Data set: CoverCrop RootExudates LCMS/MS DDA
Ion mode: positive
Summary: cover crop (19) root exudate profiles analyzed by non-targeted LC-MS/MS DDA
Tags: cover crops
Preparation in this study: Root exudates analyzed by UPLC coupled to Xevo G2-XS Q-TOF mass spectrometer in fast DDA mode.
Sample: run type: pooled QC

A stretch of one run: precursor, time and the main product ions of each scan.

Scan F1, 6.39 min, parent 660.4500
[
- 589.734 (999)
- 177.114 (854)
- 629.291 (799)
- 533.672 (749)
- 565.442 (675)
- 502.291 (649)
- 566.274 (612)
- 309.118 (562)
- 331.095 (562)
- 520.174 (487)
]

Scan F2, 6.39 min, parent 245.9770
[
- 124.087 (999)
- 202.165 (596)
- 135.031 (531)
- 231.107 (429)
- 205.066 (419)
- 124.080 (358)
- 188.151 (347)
- 189.155 (347)
- 174.134 (316)
- 229.083 (286)
]

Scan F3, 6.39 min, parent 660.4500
[
- 328.155 (999)
- 618.021 (983)
- 339.037 (917)
- 266.224 (884)
- 580.399 (852)
- 643.256 (852)
- 573.790 (753)
- 175.139 (704)
- 355.188 (688)
- 645.489 (688)
]

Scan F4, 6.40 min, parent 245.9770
[
- 124.086 (999)
- 168.072 (716)
- 174.132 (628)
- 124.095 (576)
- 109.033 (480)
- 146.061 (440)
- 135.025 (420)
- 135.080 (367)
- 231.105 (347)
- 160.115 (314)
]

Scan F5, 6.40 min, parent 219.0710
[
- 173.097 (999)
- 158.074 (270)
- 145.099 (145)
- 105.070 (81)
- 130.080 (78)
- 145.065 (73)
- 115.060 (59)
- 174.098 (55)
- 155.085 (45)
- 117.068 (45)
]

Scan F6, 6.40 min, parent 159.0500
[
- 91.054 (999)
- 115.054 (536)
- 116.067 (410)
- 129.068 (334)
- 144.056 (251)
- 128.062 (241)
- 115.061 (204)
- 92.059 (177)
- 131.080 (101)
- 116.057 (68)
]

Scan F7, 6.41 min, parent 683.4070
[
- 624.294 (999)
- 633.835 (598)
- 637.052 (581)
- 202.148 (487)
- 663.451 (393)
- 123.094 (376)
- 498.820 (350)
- 251.127 (341)
- 369.100 (333)
- 548.301 (333)
]

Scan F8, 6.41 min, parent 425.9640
[
- 114.095 (999)
- 112.111 (642)
- 112.119 (583)
- 100.117 (480)
- 265.129 (335)
- 114.101 (267)
- 148.132 (233)
- 361.312 (227)
- 332.771 (194)
- 385.207 (194)
]

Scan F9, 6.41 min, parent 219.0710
[
- 173.097 (999)
- 145.103 (274)
- 158.074 (231)
- 105.072 (159)
- 174.099 (128)
- 130.077 (86)
- 115.053 (79)
- 91.059 (47)
- 103.058 (43)
- 155.090 (39)
]

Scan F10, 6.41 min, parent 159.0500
[
- 115.054 (999)
- 91.058 (838)
- 91.053 (632)
- 116.061 (605)
- 116.071 (576)
- 115.062 (512)
- 77.041 (295)
- 131.090 (197)
- 129.067 (168)
- 117.068 (129)
]

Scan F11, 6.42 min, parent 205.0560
[
- 159.081 (999)
- 91.054 (249)
- 147.081 (189)
- 131.093 (158)
- 131.083 (116)
- 121.034 (110)
- 158.072 (110)
- 129.072 (104)
- 115.056 (101)
- 145.067 (75)
]

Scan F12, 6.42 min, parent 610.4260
[
- 140.075 (999)
- 463.338 (876)
- 298.244 (622)
- 593.480 (611)
- 169.058 (601)
- 283.236 (591)
- 593.257 (570)
- 341.108 (559)
- 604.763 (559)
- 87.049 (496)
]

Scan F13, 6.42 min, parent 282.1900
[
- 187.117 (999)
- 159.080 (580)
- 144.065 (407)
- 173.099 (397)
- 109.112 (391)
- 132.080 (363)
- 226.145 (354)
- 225.138 (350)
- 212.124 (306)
- 227.148 (298)
]

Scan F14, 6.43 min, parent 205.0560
[
- 159.079 (999)
- 131.086 (819)
- 159.089 (754)
- 129.069 (635)
- 135.086 (472)
- 158.074 (472)
- 91.057 (434)
- 115.053 (349)
- 147.081 (327)
- 128.062 (325)
]

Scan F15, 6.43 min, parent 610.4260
[
- 610.428 (999)
- 566.954 (163)
- 577.800 (157)
- 140.069 (129)
- 528.762 (129)
- 207.070 (117)
- 249.086 (97)
- 511.432 (75)
- 481.863 (71)
- 493.191 (68)
]

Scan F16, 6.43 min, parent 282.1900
[
- 187.114 (999)
- 199.114 (697)
- 213.130 (588)
- 173.095 (563)
- 147.082 (417)
- 158.074 (321)
- 173.102 (275)
- 145.108 (248)
- 195.065 (231)
- 201.134 (230)
]

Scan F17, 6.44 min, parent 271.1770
[
- 147.081 (999)
- 201.130 (529)
- 189.130 (509)
- 187.111 (426)
- 175.111 (328)
- 161.094 (301)
- 149.099 (294)
- 173.096 (273)
- 145.099 (200)
- 159.080 (198)
]

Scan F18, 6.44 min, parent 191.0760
[
- 117.073 (999)
- 115.055 (967)
- 145.099 (945)
- 158.070 (860)
- 130.078 (790)
- 129.069 (719)
- 105.069 (649)
- 145.067 (476)
- 158.080 (400)
- 151.054 (383)
]

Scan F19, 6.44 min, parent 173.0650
[
- 129.070 (999)
- 115.056 (956)
- 158.073 (882)
- 130.077 (604)
- 157.067 (604)
- 105.079 (417)
- 145.108 (276)
- 128.062 (232)
- 91.055 (226)
- 153.071 (210)
]

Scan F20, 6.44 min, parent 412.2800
[
- 128.071 (999)
- 149.028 (654)
- 267.148 (598)
- 340.114 (549)
- 371.196 (518)
- 312.226 (495)
- 100.122 (411)
- 331.147 (389)
- 166.125 (387)
- 196.171 (327)
]

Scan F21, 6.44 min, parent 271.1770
[
- 147.081 (999)
- 201.129 (603)
- 189.127 (366)
- 175.113 (300)
- 173.097 (272)
- 187.120 (232)
- 160.088 (200)
- 187.110 (167)
- 145.104 (138)
- 172.092 (135)
]

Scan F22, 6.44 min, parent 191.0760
[
- 117.073 (999)
- 129.073 (892)
- 158.073 (751)
- 115.060 (685)
- 115.053 (675)
- 105.071 (613)
- 145.102 (552)
- 128.066 (470)
- 145.066 (402)
- 151.053 (388)
]

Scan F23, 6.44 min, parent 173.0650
[
- 158.076 (999)
- 129.069 (879)
- 115.055 (775)
- 157.064 (604)
- 128.063 (483)
- 130.078 (443)
- 127.055 (298)
- 155.089 (239)
- 105.071 (227)
- 153.069 (223)
]

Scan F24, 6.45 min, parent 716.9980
[
- 717.009 (999)
- 699.263 (29)
- 492.334 (23)
- 555.196 (22)
- 133.086 (21)
- 694.967 (14)
- 452.122 (14)
- 416.103 (13)
- 610.149 (13)
- 652.986 (13)
]

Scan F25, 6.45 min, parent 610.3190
[
- 395.183 (999)
- 592.343 (827)
- 508.310 (796)
- 387.156 (718)
- 559.506 (687)
- 352.793 (671)
- 367.950 (655)
- 273.098 (624)
- 424.343 (624)
- 579.367 (624)
]

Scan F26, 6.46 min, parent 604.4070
[
- 265.107 (999)
- 207.064 (831)
- 545.624 (563)
- 175.061 (536)
- 488.333 (491)
- 402.161 (447)
- 305.114 (437)
- 512.236 (437)
- 157.050 (384)
- 525.990 (375)
]

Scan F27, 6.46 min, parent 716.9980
[
- 717.006 (999)
- 708.043 (31)
- 381.206 (25)
- 463.192 (25)
- 700.307 (24)
- 281.116 (24)
- 99.039 (23)
- 544.949 (18)
- 99.050 (16)
- 403.791 (16)
]

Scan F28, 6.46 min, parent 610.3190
[
- 411.170 (999)
- 558.220 (903)
- 299.144 (870)
- 273.126 (838)
- 404.488 (757)
- 371.188 (725)
- 574.308 (725)
- 511.213 (709)
- 378.260 (677)
- 600.454 (628)
]

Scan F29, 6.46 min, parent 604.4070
[
- 207.067 (999)
- 265.103 (334)
- 440.826 (228)
- 595.706 (203)
- 149.023 (197)
- 495.181 (169)
- 408.111 (156)
- 533.395 (153)
- 362.144 (137)
- 440.810 (131)
]

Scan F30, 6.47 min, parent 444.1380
[
- 273.077 (999)
- 345.067 (759)
- 345.044 (425)
- 274.080 (324)
- 343.764 (213)
- 377.252 (213)
- 343.168 (194)
- 387.096 (182)
- 170.999 (170)
- 221.082 (170)
]

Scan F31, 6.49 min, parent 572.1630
[
- 495.370 (999)
- 463.002 (934)
- 537.318 (890)
- 457.239 (736)
- 213.134 (670)
- 434.239 (615)
- 215.102 (538)
- 140.070 (494)
- 457.294 (483)
- 234.000 (472)
]

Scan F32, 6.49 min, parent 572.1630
[
- 413.139 (999)
- 533.284 (985)
- 360.127 (842)
- 209.176 (771)
- 555.200 (742)
- 207.065 (671)
- 531.299 (657)
- 565.453 (600)
- 429.163 (585)
- 141.082 (571)
]

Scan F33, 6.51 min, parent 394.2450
[
- 312.198 (999)
- 313.199 (123)
- 127.094 (31)
]

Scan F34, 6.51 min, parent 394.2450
[
- 312.197 (999)
- 313.202 (173)
- 173.085 (62)
]

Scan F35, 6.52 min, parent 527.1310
[
- 265.109 (999)
- 265.120 (447)
- 281.104 (407)
- 223.055 (317)
- 207.064 (243)
- 262.091 (191)
- 209.171 (156)
- 265.095 (133)
- 116.079 (123)
- 481.226 (123)
]

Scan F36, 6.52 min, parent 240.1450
[
- 211.141 (999)
- 196.114 (668)
- 159.106 (668)
- 198.127 (662)
- 185.118 (656)
- 170.097 (650)
- 105.076 (600)
- 179.090 (525)
- 159.018 (523)
- 142.079 (475)
]

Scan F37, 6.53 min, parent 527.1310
[
- 265.111 (999)
- 276.023 (254)
- 451.103 (244)
- 303.080 (234)
- 305.104 (188)
- 223.067 (150)
- 207.076 (142)
- 120.061 (140)
- 371.138 (140)
- 149.020 (130)
]

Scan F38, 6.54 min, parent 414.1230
[
- 149.026 (999)
- 229.049 (777)
- 207.070 (323)
- 150.027 (320)
- 207.060 (156)
- 171.005 (151)
- 208.066 (149)
- 171.013 (129)
- 338.105 (108)
- 208.089 (75)
]

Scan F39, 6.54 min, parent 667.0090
[
- 205.112 (999)
- 245.195 (410)
- 499.146 (400)
- 516.180 (400)
- 517.162 (400)
- 152.067 (389)
- 405.276 (389)
- 330.087 (357)
- 531.435 (357)
- 342.100 (347)
]

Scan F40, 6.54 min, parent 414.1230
[
- 149.023 (999)
- 207.067 (951)
- 149.031 (474)
- 229.048 (448)
- 208.070 (204)
- 150.034 (198)
- 150.024 (168)
- 208.083 (160)
- 373.203 (158)
- 338.099 (157)
]

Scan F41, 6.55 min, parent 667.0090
[
- 554.339 (999)
- 148.120 (848)
- 175.130 (741)
- 492.277 (635)
- 454.236 (590)
- 336.175 (545)
- 369.275 (545)
- 315.200 (530)
- 440.226 (530)
- 265.078 (500)
]

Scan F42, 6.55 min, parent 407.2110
[
- 367.114 (999)
- 241.056 (558)
- 334.105 (558)
- 326.196 (480)
- 225.050 (448)
- 205.168 (385)
- 367.132 (307)
- 100.108 (299)
- 149.025 (299)
- 269.097 (275)
]

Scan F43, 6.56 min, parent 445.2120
[
- 265.108 (999)
- 207.069 (320)
- 416.321 (176)
- 322.255 (120)
- 273.146 (81)
- 202.973 (77)
- 357.244 (74)
- 266.112 (71)
- 281.119 (71)
- 114.089 (68)
]

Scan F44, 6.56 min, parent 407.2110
[
- 367.115 (999)
- 367.127 (883)
- 127.076 (688)
- 173.134 (677)
- 149.069 (561)
- 269.094 (476)
- 185.076 (413)
- 270.184 (360)
- 125.069 (349)
- 173.077 (349)
]

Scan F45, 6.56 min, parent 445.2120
[
- 265.109 (999)
- 207.067 (799)
- 93.073 (202)
- 189.057 (166)
- 295.237 (149)
- 203.149 (134)
- 149.031 (107)
- 316.185 (107)
- 162.121 (105)
- 250.183 (92)
]

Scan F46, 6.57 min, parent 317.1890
[
- 191.111 (999)
- 236.166 (973)
- 159.117 (791)
- 100.113 (594)
- 159.124 (567)
- 95.089 (527)
- 207.123 (513)
- 155.129 (500)
- 277.133 (500)
- 271.185 (486)
]

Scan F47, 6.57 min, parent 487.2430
[
- 114.089 (999)
- 207.065 (699)
- 149.023 (683)
- 426.221 (649)
- 215.194 (624)
- 173.069 (533)
- 205.045 (500)
- 135.120 (449)
- 297.048 (449)
- 446.109 (441)
]

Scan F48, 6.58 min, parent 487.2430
[
- 149.021 (999)
- 305.095 (951)
- 269.142 (867)
- 149.027 (772)
- 270.699 (770)
- 460.278 (770)
- 264.082 (747)
- 163.117 (710)
- 207.061 (698)
- 232.130 (698)
]

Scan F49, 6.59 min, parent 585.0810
[
- 356.855 (999)
- 552.705 (942)
- 410.325 (670)
- 200.149 (602)
- 475.681 (602)
- 379.179 (533)
- 548.384 (533)
- 541.264 (511)
- 89.059 (443)
- 365.703 (443)
]

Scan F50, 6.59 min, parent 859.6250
[
- 859.625 (999)
- 444.205 (26)
- 842.406 (25)
- 852.938 (25)
- 567.320 (22)
- 558.495 (21)
- 665.807 (21)
- 375.076 (19)
- 453.121 (19)
- 462.149 (18)
]

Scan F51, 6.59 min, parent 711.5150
[
- 711.522 (999)
- 397.315 (435)
- 693.527 (275)
- 648.200 (149)
- 694.525 (144)
- 579.469 (137)
- 612.328 (126)
- 385.194 (121)
- 477.132 (114)
- 265.100 (100)
]

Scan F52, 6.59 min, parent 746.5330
[
- 461.142 (999)
- 706.811 (999)
- 129.106 (523)
- 604.053 (367)
- 310.234 (328)
- 254.247 (312)
- 669.636 (312)
- 664.972 (281)
- 632.331 (273)
- 670.408 (258)
]

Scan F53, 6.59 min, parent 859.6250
[
- 859.620 (999)
- 461.163 (82)
- 461.136 (46)
- 660.031 (42)
- 843.388 (42)
- 838.807 (35)
- 801.197 (32)
- 656.429 (29)
- 728.251 (25)
- 559.746 (23)
]

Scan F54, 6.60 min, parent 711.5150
[
- 510.393 (999)
- 618.166 (711)
- 288.163 (684)
- 517.192 (657)
- 359.113 (644)
- 569.264 (644)
- 179.074 (616)
- 469.089 (616)
- 693.530 (616)
- 635.367 (589)
]

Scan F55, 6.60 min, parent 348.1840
[
- 348.188 (999)
- 331.193 (896)
- 281.150 (709)
- 121.063 (635)
- 219.018 (458)
- 267.137 (391)
- 131.097 (355)
- 123.049 (336)
- 133.108 (336)
- 164.988 (336)
]

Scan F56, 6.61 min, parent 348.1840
[
- 331.196 (999)
- 331.178 (786)
- 119.049 (606)
- 317.059 (528)
- 95.093 (494)
- 307.198 (483)
- 319.199 (471)
- 161.018 (449)
- 132.092 (426)
- 165.134 (415)
]

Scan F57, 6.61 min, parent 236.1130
[
- 221.120 (999)
- 222.128 (146)
- 206.096 (108)
- 220.114 (71)
- 208.115 (54)
- 105.037 (51)
- 91.055 (46)
- 205.100 (33)
- 219.076 (32)
]

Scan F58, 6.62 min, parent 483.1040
[
- 229.049 (999)
- 207.069 (448)
- 297.261 (180)
- 249.105 (153)
- 163.081 (146)
- 448.274 (128)
- 408.203 (117)
- 341.166 (108)
- 277.080 (106)
- 314.045 (106)
]

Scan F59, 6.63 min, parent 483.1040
[
- 229.046 (999)
- 207.071 (629)
- 207.062 (448)
- 379.044 (333)
- 163.076 (308)
- 149.028 (286)
- 341.280 (261)
- 304.140 (243)
- 425.721 (218)
- 230.049 (211)
]

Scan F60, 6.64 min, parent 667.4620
[
- 646.511 (999)
- 374.070 (495)
- 631.477 (398)
- 269.108 (357)
- 621.982 (357)
- 461.143 (349)
- 435.128 (317)
- 446.352 (301)
- 510.066 (301)
- 639.565 (301)
]
